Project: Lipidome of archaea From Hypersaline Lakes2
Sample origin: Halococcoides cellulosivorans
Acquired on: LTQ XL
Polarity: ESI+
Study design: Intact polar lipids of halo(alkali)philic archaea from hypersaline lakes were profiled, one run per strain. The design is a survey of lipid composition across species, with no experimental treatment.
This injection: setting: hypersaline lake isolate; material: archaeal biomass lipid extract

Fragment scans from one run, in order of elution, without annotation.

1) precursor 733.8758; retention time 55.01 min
- 725.8046 | 0.28
- 725.0947 | 1.00
- 716.5370 | 0.13
- 715.7014 | 0.14
- 703.6361 | 0.16
- 702.9571 | 0.12
- 682.2056 | 0.11
- 681.3594 | 0.27
- 613.1786 | 0.82
- 407.9131 | 0.11
- 386.0482 | 0.24
- 363.9207 | 0.25
- 357.2977 | 0.21
- 341.8112 | 0.23
- 319.8069 | 0.12
- 313.2864 | 0.14
- 309.2269 | 0.16
- 273.7780 | 0.21
- 265.3129 | 0.16
- 251.7611 | 0.19
- 221.2751 | 0.25
- 177.1142 | 0.18

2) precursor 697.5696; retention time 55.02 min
- 689.1529 | 1.00
- 687.2169 | 0.09
- 681.4693 | 0.12
- 680.6217 | 0.18
- 679.5273 | 0.25
- 678.4459 | 0.10
- 667.2524 | 0.22
- 645.2891 | 0.13
- 592.1459 | 0.14
- 591.1419 | 0.52
- 371.7564 | 0.16
- 368.3758 | 0.11
- 360.3243 | 0.14
- 350.0067 | 0.16
- 329.1754 | 0.10
- 327.8474 | 0.17
- 309.3471 | 0.09
- 282.3383 | 0.08
- 273.7657 | 0.17
- 265.1996 | 0.10
- 251.7230 | 0.10
- 221.2111 | 0.15

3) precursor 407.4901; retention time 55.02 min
- 389.2542 | 0.01
- 361.3784 | 0.25
- 360.3563 | 1.00

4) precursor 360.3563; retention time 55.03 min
- 360.3528 | 1.00
- 344.2319 | 0.09
- 342.1948 | 0.06
- 273.1145 | 0.26
